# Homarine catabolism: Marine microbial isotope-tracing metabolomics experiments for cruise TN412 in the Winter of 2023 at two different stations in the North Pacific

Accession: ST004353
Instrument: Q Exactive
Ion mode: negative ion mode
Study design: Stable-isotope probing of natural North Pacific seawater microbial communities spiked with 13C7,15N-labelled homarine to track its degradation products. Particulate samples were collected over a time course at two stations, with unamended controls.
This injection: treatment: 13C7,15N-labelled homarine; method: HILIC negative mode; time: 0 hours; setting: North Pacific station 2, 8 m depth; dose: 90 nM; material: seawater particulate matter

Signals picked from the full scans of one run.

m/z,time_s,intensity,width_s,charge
90.970,925,7.9e5,12,-
61.987,926,1.3e6,5,-
91.029,927,1.0e6,4,-
88.987,928,9.5e5,8,-
90.970,932,7.2e5,4,-
136.939,932,5.4e5,23,-
61.987,933,1.1e6,10,-
122.035,934,5.1e5,16,-
90.970,938,7.3e5,7,-
61.987,944,1.2e6,20,-
90.970,945,7.7e5,8,-
94.979,953,8.3e5,33,-
90.970,954,7.7e5,11,-
130.040,956,6.7e5,16,-
82.029,957,9.2e5,33,-
122.035,957,9.1e5,8,-
150.066,957,5.7e5,50,1
94.979,960,7.7e5,5,-
65.997,962,5.5e5,18,-
90.970,965,8.3e5,9,-
122.035,966,8.6e5,6,-
145.051,971,1.2e6,54,1
122.035,971,8.8e5,21,1
110.035,971,5.8e5,22,-
159.067,971,5.2e5,50,-
98.024,971,4.0e5,49,-
61.987,972,1.1e6,6,-
90.970,972,8.6e5,12,-
94.979,972,7.8e5,22,-
106.040,973,1.1e7,50,1
132.056,973,1.7e6,54,1
148.051,973,9.8e5,32,-
120.056,973,9.5e5,36,-
105.045,973,9.4e5,33,-
81.045,973,8.5e5,64,-
134.035,973,8.3e5,50,1
121.051,973,8.0e5,39,-
130.040,973,7.6e5,35,-
95.024,973,6.2e5,32,-
157.051,973,5.7e5,32,-
175.062,973,4.6e5,32,-
111.055,973,4.2e5,18,-
162.067,973,4.0e5,50,-
83.024,974,3.1e6,22,-
109.040,974,2.9e6,50,1
65.013,974,1.8e6,48,-
68.013,974,1.5e6,19,1
136.051,974,9.9e5,22,-
133.051,974,6.5e5,49,-
118.040,974,6.2e5,34,1
123.055,974,5.6e5,54,1
107.024,975,5.4e5,22,1
147.067,975,4.3e5,32,1
107.035,976,3.0e6,43,-
91.029,976,2.0e6,55,-
92.024,976,1.3e6,50,1
131.035,976,8.6e5,31,-
66.009,976,8.4e5,21,-
82.040,976,7.5e5,22,-
90.009,976,7.5e5,34,-
163.062,976,7.4e5,54,-
171.067,976,5.5e5,50,-
124.051,976,5.2e5,41,-
86.024,976,4.3e5,77,-
121.040,976,4.2e5,45,1
108.019,977,5.3e5,22,-
80.964,978,5.6e5,56,-
61.987,979,1.1e6,10,-
131.035,979,7.4e5,8,-
93.008,979,6.6e5,34,-
94.979,986,7.6e5,54,-
120.056,989,8.3e5,14,-
131.035,989,8.0e5,12,1
82.040,989,6.3e5,19,-
61.987,990,1.1e6,48,-
90.970,994,9.3e5,20,-
61.996,1002,4.1e5,4,-
76.987,1007,5.8e5,7,-
90.970,1009,9.5e5,6,-
90.970,1015,9.2e5,10,-
156.012,1018,4.3e6,817,-
122.035,1018,4.9e5,18,-
118.040,1018,4.2e5,18,-
93.033,1021,1.1e6,4,-
76.987,1021,9.8e5,4,-
94.913,1021,5.1e5,5,-
96.911,1021,5.0e5,6,-
80.916,1021,4.1e5,4,-
61.017,1026,4.5e5,9,-
61.996,1030,4.2e5,14,-
90.970,1031,9.5e5,18,-
93.033,1034,1.5e6,4,1
80.964,1034,1.0e6,5,-
76.987,1035,4.9e6,4,-
73.016,1035,1.0e6,3,-
74.024,1035,6.6e5,4,-
61.987,1036,1.5e6,7,-
116.927,1037,1.2e6,58,-
94.979,1046,7.1e5,172,-
61.987,1052,9.7e5,17,-
90.970,1052,9.3e5,18,-
136.051,1058,5.5e5,37,-
132.983,1058,4.4e5,54,-
105.045,1059,5.7e5,40,-
116.927,1060,1.9e6,15,-
61.987,1060,8.8e5,21,-
122.035,1073,4.4e5,47,-
134.035,1073,4.0e5,62,1
90.970,1074,9.5e5,15,-
61.996,1074,4.1e5,8,-
90.970,1089,9.0e5,8,-
61.987,1092,9.1e5,21,-
90.970,1097,8.6e5,4,-
61.996,1099,4.1e5,13,-
132.983,1100,4.6e5,95,-
90.970,1107,9.4e5,29,-
136.051,1108,4.4e5,27,-
61.987,1111,9.6e5,16,-
105.045,1121,4.3e5,31,-
61.987,1129,7.9e5,6,-
116.927,1134,6.2e5,32,-
134.035,1134,4.3e5,56,-
90.970,1139,9.3e5,19,-
61.987,1139,8.1e5,10,-
158.925,1145,5.1e5,12,-
61.987,1146,7.7e5,8,-
118.941,1146,6.3e5,13,-
238.892,1147,1.6e6,12,-
61.987,1154,8.2e5,21,-
105.045,1161,5.1e5,58,-
132.983,1163,4.6e5,15,-
132.983,1175,4.5e5,12,-
92.024,1178,7.5e5,78,-
61.987,1185,8.0e5,24,-
82.029,1188,6.1e5,28,1
122.035,1189,6.2e5,34,-
76.987,1189,4.4e5,6,-
90.970,1200,1.1e6,50,-
81.045,1201,5.0e5,109,-
90.970,1203,1.0e6,7,-
122.035,1207,6.1e5,8,-
95.024,1207,4.6e5,90,-
82.040,1207,4.4e5,84,-
134.035,1208,5.1e5,41,-
61.017,1210,4.1e5,5,-
121.051,1215,4.7e5,12,-
90.970,1216,1.0e6,9,-
61.987,1217,8.2e5,16,-
132.983,1223,4.5e5,48,-
76.987,1224,7.3e5,6,-
136.051,1225,6.7e5,66,-
120.056,1225,6.3e5,170,-
121.051,1225,5.7e5,104,1
130.040,1225,4.7e5,65,-
133.051,1225,4.0e5,76,-
94.979,1230,5.3e5,81,-
61.987,1232,1.8e6,26,-
61.017,1234,4.3e5,7,-
61.996,1238,4.3e5,5,-
90.970,1244,9.4e5,12,-
90.970,1250,9.9e5,8,-
76.987,1255,4.8e5,11,-
90.970,1262,9.8e5,6,-
90.970,1265,1.0e6,24,-
135.944,1266,4.1e5,111,-
76.987,1269,5.8e5,4,-
61.996,1276,4.4e5,10,-
76.987,1277,4.9e5,5,-
122.035,1288,7.7e5,71,1
130.040,1288,4.6e5,123,-
118.040,1288,4.5e5,138,-
107.035,1289,2.1e6,261,-
82.029,1289,7.8e5,41,-
61.017,1289,4.2e5,5,-
76.987,1290,9.0e5,4,-
136.051,1290,8.0e5,53,-
81.045,1290,6.4e5,102,-
90.970,1293,1.0e6,9,-
94.979,1295,4.4e5,65,-
90.970,1303,1.0e6,10,-
132.983,1303,4.5e5,74,-
90.970,1310,1.1e6,27,-
122.035,1327,6.4e5,18,-
122.035,1336,6.5e5,8,-
61.017,1340,4.3e5,4,-
90.970,1343,1.1e6,10,-
135.944,1349,4.2e5,49,-
90.970,1353,1.0e6,11,-
65.013,1357,1.5e6,66,-
82.029,1358,5.6e5,13,-
90.970,1360,1.1e6,4,-
61.996,1362,4.1e5,41,-
106.040,1366,6.5e6,358,1
132.056,1366,1.0e6,272,-
123.055,1366,4.3e5,46,-
130.040,1366,4.2e5,27,-
65.997,1384,5.2e5,15,-
122.035,1388,1.1e6,29,-
90.970,1390,1.5e6,31,-
68.013,1394,2.2e6,23,-
65.997,1394,5.7e5,10,-
74.993,1395,2.6e6,472,-
132.983,1395,7.0e5,93,-
90.970,1396,1.6e6,12,-
120.056,1396,5.8e5,20,-
76.990,1396,4.3e5,75,-
74.993,1399,2.5e6,6,-
90.009,1400,5.2e5,105,-
68.013,1401,3.0e6,6,-
65.013,1401,1.9e6,15,-
76.987,1401,1.5e6,8,-
73.016,1401,4.8e5,9,-
122.035,1404,1.4e6,19,-
74.993,1406,2.6e6,10,-
62.996,1408,3.5e6,10,-
121.040,1410,5.8e5,34,-
90.970,1414,1.6e6,13,-
74.024,1415,6.3e5,20,-
97.040,1415,6.2e5,36,-
124.051,1415,5.4e5,39,-
98.024,1416,1.1e6,28,-
82.029,1416,1.1e6,42,-
81.045,1416,7.1e5,53,-
61.987,1417,7.0e5,6,-
130.040,1418,4.4e5,61,-
90.970,1419,1.6e6,5,-
74.024,1419,7.6e5,5,-
125.035,1420,8.0e5,39,-
111.019,1420,7.0e5,31,-
121.040,1420,6.3e5,7,1
119.024,1422,4.9e5,43,-
105.045,1423,6.9e5,17,-
93.008,1423,6.6e5,67,1
75.008,1424,6.3e5,47,-
124.051,1424,6.1e5,32,-
76.987,1427,1.2e6,3,-
125.035,1427,8.3e5,4,-
73.016,1427,7.9e5,4,-
90.970,1428,1.7e6,13,-
82.029,1428,1.1e6,7,-
132.983,1428,6.0e5,24,-
137.035,1428,5.8e5,44,-
61.987,1430,5.4e5,6,-
94.029,1432,4.1e5,57,1
97.040,1434,7.0e5,9,-
82.029,1437,1.0e6,9,-
119.024,1437,6.1e5,10,-
90.970,1438,1.8e6,23,-
111.019,1441,8.4e5,15,-
96.008,1441,7.9e5,34,-
75.008,1441,7.3e5,10,-
74.993,1445,2.6e6,63,-
119.024,1446,5.3e5,8,-
132.056,1447,7.7e5,6,-
123.019,1447,4.3e5,50,-
121.040,1450,7.5e5,30,-
105.045,1450,6.9e5,21,-
93.008,1450,6.3e5,11,-
96.008,1451,8.8e5,15,-
76.987,1455,1.1e6,13,-
74.024,1455,1.0e6,35,-
61.987,1455,5.3e5,6,-
84.008,1455,4.5e5,43,-
98.024,1458,1.9e6,51,-
92.024,1458,1.5e6,94,-
125.035,1458,1.2e6,31,-
111.019,1458,9.3e5,11,-
97.040,1458,8.2e5,37,-
121.040,1458,7.9e5,23,-
113.035,1458,7.8e5,53,-
61.987,1458,6.9e5,5,-
114.019,1459,5.0e5,52,-
105.045,1460,6.6e5,17,-
93.008,1460,6.5e5,18,-
61.987,1462,6.6e5,12,-
61.017,1462,5.6e5,8,-
75.008,1463,9.1e5,14,-
65.997,1464,1.1e6,67,-
74.024,1464,1.0e6,11,-
66.009,1464,1.0e6,82,-
108.019,1464,1.0e6,32,1
111.019,1464,9.2e5,10,-
137.035,1464,8.3e5,39,-
132.056,1464,8.1e5,23,-
124.051,1464,6.7e5,21,-
90.970,1465,1.6e6,6,-
122.966,1467,4.0e5,5,-
80.964,1468,4.6e5,325,-
96.008,1470,9.2e5,7,-
75.008,1470,8.7e5,8,-
61.987,1470,5.5e5,4,-
125.035,1475,1.2e6,18,-
140.965,1475,7.0e5,22,1
156.942,1477,4.6e5,20,-
83.024,1478,6.8e6,89,-
109.040,1478,5.0e6,106,-
91.029,1478,2.4e6,107,-
122.035,1478,2.3e6,73,1
92.024,1478,1.5e6,5,-
86.024,1478,1.4e6,84,-
99.019,1478,1.3e6,66,-
96.008,1478,1.2e6,22,-
76.987,1478,1.1e6,19,-
75.008,1478,9.6e5,23,-
72.992,1478,7.4e5,31,-
81.045,1478,7.3e5,55,1
72.008,1478,4.3e5,67,-
68.013,1479,5.4e6,69,1
98.024,1479,2.1e6,23,1
65.013,1479,2.0e6,66,1
95.024,1479,1.6e6,72,1
82.029,1479,1.5e6,59,-
65.997,1479,1.4e6,16,-
111.019,1479,1.2e6,26,1
97.040,1479,8.8e5,24,-
69.008,1479,8.3e5,64,-
114.019,1479,5.4e5,24,-
82.040,1479,4.8e5,234,-
94.029,1479,4.7e5,32,-
100.003,1479,4.0e5,9,-
124.051,1480,6.1e5,13,-
67.029,1480,4.1e5,77,-
312.902,1481,5.9e5,16,-
111.055,1482,4.6e5,103,-
92.024,1484,1.6e6,13,-
96.987,1485,2.6e6,8,-
303.902,1485,9.4e5,15,-
62.996,1486,3.8e6,86,-
91.029,1488,2.5e6,11,-
74.024,1488,1.4e6,30,-
96.987,1489,2.8e6,7,-
76.987,1490,3.2e6,4,-
73.016,1490,1.8e6,4,-
442.852,1490,5.2e5,11,-
106.040,1492,4.5e6,9,-
124.051,1492,6.3e5,15,-
92.024,1493,1.6e6,6,-
